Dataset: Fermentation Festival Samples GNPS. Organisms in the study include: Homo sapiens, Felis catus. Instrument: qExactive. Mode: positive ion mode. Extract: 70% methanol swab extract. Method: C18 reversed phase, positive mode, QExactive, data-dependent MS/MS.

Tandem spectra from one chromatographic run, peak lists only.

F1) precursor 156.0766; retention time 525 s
#质荷比	相对强度 [%]
110.0715	100
111.0918	4
112.0869	4
114.0660	17
114.1022	4
115.0503	3
115.1060	2
123.0794	3
139.0739	46
139.1059	3
139.1230	5
156.0779	13

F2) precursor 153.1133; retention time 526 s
#质荷比	相对强度 [%]
101.0111	3
107.0860	5
109.0763	3
109.1012	4
110.0715	16
111.0442	3
111.0667	3
111.0800	7
111.0918	24
112.0871	100
117.9598	5
135.1167	5
136.0867	28
153.1132	66

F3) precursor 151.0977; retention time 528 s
#质荷比	相对强度 [%]
105.0701	2
107.0858	10
109.0648	3
109.0761	8
109.1014	3
110.0715	45
111.0793	66
113.9638	2
123.0801	2
124.0870	14
134.0711	9
151.0977	100

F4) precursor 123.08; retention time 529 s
#质荷比	相对强度 [%]
123.0799	100
123.0916	62
123.1167	5

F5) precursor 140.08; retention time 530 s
#质荷比	相对强度 [%]
111.0919	4
116.9720	100
122.0714	54
123.0552	5
123.0917	17
140.0816	80

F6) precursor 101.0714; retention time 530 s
#质荷比	相对强度 [%]
101.0349	67
101.0611	14
101.0713	100
101.1077	65

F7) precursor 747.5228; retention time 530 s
#质荷比	相对强度 [%]
107.0654	9
335.2182	100
337.2345	20
365.1930	18
379.1718	69
395.3708	11
405.7404	10
478.3591	14
495.2670	58

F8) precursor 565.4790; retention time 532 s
#质荷比	相对强度 [%]
262.2529	1
263.2555	1
281.2961	5
282.2787	19
299.3064	3
309.2813	1
309.3260	4
310.3098	22
327.3362	3
565.4794	100

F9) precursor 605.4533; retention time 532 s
#质荷比	相对强度 [%]
165.1015	6
195.0630	47
204.1344	6
209.0775	55
210.1358	6
211.0937	11
255.2310	100
256.2346	80
283.2615	49
284.2664	43
300.7737	6
380.0845	7
585.5302	31
605.4481	70

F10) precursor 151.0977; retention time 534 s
#质荷比	相对强度 [%]
105.0700	2
107.0604	2
107.0858	12
109.0646	2
109.0762	9
109.1015	2
110.0715	48
111.0793	69
124.0869	13
133.1012	2
134.0711	11
151.0976	100

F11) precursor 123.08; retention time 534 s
#质荷比	相对强度 [%]
114.0393	3
123.0793	100

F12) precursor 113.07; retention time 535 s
#质荷比	相对强度 [%]
111.0332	3
113.0711	100

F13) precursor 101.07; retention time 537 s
#质荷比	相对强度 [%]
101.0348	63
101.0713	100
101.1076	39

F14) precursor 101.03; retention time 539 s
#质荷比	相对强度 [%]
101.0348	68
101.0713	100
101.0792	15
101.1076	42

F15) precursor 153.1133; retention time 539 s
#质荷比	相对强度 [%]
107.0858	3
109.0760	3
109.1014	5
110.0715	12
111.0799	7
111.0917	23
112.0871	100
117.9597	2
135.1167	5
136.0868	29
153.1132	60

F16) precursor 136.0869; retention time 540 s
#质荷比	相对强度 [%]
107.0605	2
107.0862	1
108.0558	1
109.0109	2
109.0762	31
119.0606	7
121.0642	1
121.1013	7
136.0868	100

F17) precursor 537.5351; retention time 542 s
#质荷比	相对强度 [%]
281.2943	20
282.2784	100
299.3050	12

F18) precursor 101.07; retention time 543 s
#质荷比	相对强度 [%]
101.0348	62
101.0713	100
101.0792	13
101.1076	46

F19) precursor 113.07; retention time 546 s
#质荷比	相对强度 [%]
113.0598	16
113.0712	54
113.0835	15
113.0903	74
113.1074	100

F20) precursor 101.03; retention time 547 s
#质荷比	相对强度 [%]
101.0348	65
101.0713	100
101.0792	15
101.1076	45

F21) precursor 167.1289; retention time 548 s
#质荷比	相对强度 [%]
109.0761	22
110.0840	7
111.0921	7
112.0871	7
121.1012	2
124.0870	9
125.0822	100
125.1071	3
126.0663	3
126.1024	12
138.1028	5
149.0232	8
150.1024	45
167.1290	48

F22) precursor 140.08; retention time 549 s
#质荷比	相对强度 [%]
111.0919	3
116.9720	100
122.0714	44
123.0552	5
123.0917	16
140.0816	76

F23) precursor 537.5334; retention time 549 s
#质荷比	相对强度 [%]
281.2944	24
282.2785	100
299.3051	13

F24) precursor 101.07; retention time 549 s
#质荷比	相对强度 [%]
101.0348	65
101.0713	100
101.0792	14
101.1077	44

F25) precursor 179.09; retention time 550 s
#质荷比	相对强度 [%]
110.0715	3
120.0556	4
137.0820	100
138.1024	5
161.0822	3
162.1019	3
179.0925	23

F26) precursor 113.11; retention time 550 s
#质荷比	相对强度 [%]
113.0599	16
113.0712	56
113.0836	13
113.0903	89
113.1073	100

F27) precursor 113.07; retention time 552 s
#质荷比	相对强度 [%]
113.0598	16
113.0712	51
113.0836	13
113.0903	75
113.1073	100

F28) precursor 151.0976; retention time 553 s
#质荷比	相对强度 [%]
105.0699	2
107.0606	2
107.0857	9
109.0646	3
109.0761	9
109.1013	2
110.0714	49
111.0792	68
123.0804	3
124.0869	13
133.1007	2
134.0712	12
151.0975	100

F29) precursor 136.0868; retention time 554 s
#质荷比	相对强度 [%]
107.0859	1
108.0550	1
109.0107	2
109.0762	29
119.0603	9
121.1011	8
136.0867	100

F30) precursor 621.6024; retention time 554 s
#质荷比	相对强度 [%]
211.0934	55
281.2946	34
282.2784	100
299.3050	32

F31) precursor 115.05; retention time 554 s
#质荷比	相对强度 [%]
115.0503	100
115.0755	34
115.0868	34
115.0949	95
115.1230	34

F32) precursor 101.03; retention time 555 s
#质荷比	相对强度 [%]
101.0348	69
101.0713	100
101.0792	15
101.1076	42

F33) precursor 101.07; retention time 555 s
#质荷比	相对强度 [%]
101.0348	68
101.0712	100
101.0791	16
101.1076	40

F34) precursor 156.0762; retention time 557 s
#质荷比	相对强度 [%]
110.0714	100
112.0871	2
113.9636	3
114.0663	19
115.0507	3
139.0740	25
139.1220	3
156.0789	9

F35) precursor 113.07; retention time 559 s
#质荷比	相对强度 [%]
113.0597	16
113.0714	49
113.0836	16
113.0903	77
113.1074	100

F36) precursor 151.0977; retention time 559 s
#质荷比	相对强度 [%]
105.0702	2
107.0856	9
109.0649	3
109.0761	7
109.1013	2
110.0714	49
111.0792	72
123.0801	2
124.0868	13
133.1010	2
134.0711	11
151.0976	100

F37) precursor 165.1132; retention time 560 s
#质荷比	相对强度 [%]
107.0607	8
109.0763	7
110.0717	5
111.0792	7
111.0916	11
121.0761	5
122.0713	17
123.0665	11
123.0916	11
124.0869	55
125.0947	13
138.1026	7
148.0867	40
165.1134	100

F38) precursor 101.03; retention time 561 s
#质荷比	相对强度 [%]
101.0349	72
101.0713	100
101.0793	17
101.1076	39

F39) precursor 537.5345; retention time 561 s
#质荷比	相对强度 [%]
281.2944	22
282.2786	100
299.3050	14

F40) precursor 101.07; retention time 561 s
#质荷比	相对强度 [%]
101.0349	63
101.0713	100
101.0792	13
101.1076	37

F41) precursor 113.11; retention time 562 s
#质荷比	相对强度 [%]
113.0601	16
113.0712	45
113.0837	12
113.0904	73
113.1074	100

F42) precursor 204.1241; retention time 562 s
#质荷比	相对强度 [%]
110.0718	8
111.0794	9
116.9517	8
121.0758	9
122.0713	29
124.0872	9
136.0867	24
161.0815	7
162.1013	7
163.0977	52
164.1055	35
177.1133	23
187.0975	32
204.1236	100

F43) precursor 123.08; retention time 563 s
#质荷比	相对强度 [%]
122.9443	3
123.0792	100
123.0916	54
123.1165	7

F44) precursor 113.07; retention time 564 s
#质荷比	相对强度 [%]
113.0599	19
113.0712	54
113.0837	16
113.0903	81
113.1074	100

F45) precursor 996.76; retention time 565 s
#质荷比	相对强度 [%]
147.1198	64
209.0474	51
213.0056	28
214.9858	37
229.0013	100
254.9985	27
267.0899	30
281.1051	47
293.1417	43
325.0768	64
339.0927	42
409.1710	59
433.2984	92
601.4854	95

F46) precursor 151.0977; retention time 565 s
#质荷比	相对强度 [%]
105.0701	3
107.0606	2
107.0859	11
109.0648	3
109.0762	10
109.1014	2
110.0715	47
111.0793	70
123.0801	3
124.0869	15
134.0711	10
151.0977	100

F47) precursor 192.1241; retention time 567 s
#质荷比	相对强度 [%]
108.0559	4
109.0763	16
110.0715	32
111.0794	19
112.0872	17
124.0870	7
134.0709	12
149.0819	9
150.1021	14
151.0975	49
152.1057	14
165.1127	4
175.0975	28
192.1240	100

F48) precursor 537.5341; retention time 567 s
#质荷比	相对强度 [%]
281.2945	21
282.2786	100
299.3051	12

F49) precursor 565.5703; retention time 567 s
#质荷比	相对强度 [%]
281.2945	24
282.2787	95
299.3058	11
309.3252	23
310.3098	100
327.3375	10

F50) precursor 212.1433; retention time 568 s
#质荷比	相对强度 [%]
120.0811	24
132.9940	2
171.0988	3
181.1006	27
212.1429	100

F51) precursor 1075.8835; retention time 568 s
#质荷比	相对强度 [%]
171.0136	24
197.0111	27
198.9911	9
213.0065	30
214.9852	20
229.0009	100
232.9963	20
247.0116	26
254.9993	17
267.0896	10
281.1043	10
325.0772	17
601.4850	38
769.6707	26

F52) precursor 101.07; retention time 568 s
#质荷比	相对强度 [%]
101.0348	67
101.0713	100
101.0793	14
101.1077	40

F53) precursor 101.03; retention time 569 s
#质荷比	相对强度 [%]
101.0349	61
101.0713	100
101.0792	14
101.1076	37

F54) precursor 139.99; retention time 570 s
#质荷比	相对强度 [%]
100.0635	3
111.0918	4
116.9720	100
122.0714	49
123.0553	4
123.0917	12
126.9677	3

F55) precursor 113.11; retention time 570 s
#质荷比	相对强度 [%]
113.0596	14
113.0713	55
113.0837	14
113.0904	66
113.1075	100

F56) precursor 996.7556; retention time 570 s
#质荷比	相对强度 [%]
147.1197	46
209.0482	48
229.0011	100
254.9617	26
254.9993	25
267.0890	31
281.1050	40
283.0840	29
293.1399	34
325.0754	60
339.0931	28
409.1713	32
433.2976	66
601.4868	76

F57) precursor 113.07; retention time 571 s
#质荷比	相对强度 [%]
113.0602	15
113.0712	63
113.0837	16
113.0904	84
113.1075	100

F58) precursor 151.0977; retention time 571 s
#质荷比	相对强度 [%]
105.0700	3
107.0606	3
107.0857	10
109.0648	3
109.0762	8
109.1014	2
110.0715	49
111.0793	67
123.0798	3
124.0870	13
133.1009	3
134.0711	10
151.0976	100

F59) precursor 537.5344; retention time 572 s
#质荷比	相对强度 [%]
281.2944	24
282.2785	100
299.3049	14

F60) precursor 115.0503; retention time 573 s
#质荷比	相对强度 [%]
103.9454	5
115.0503	100
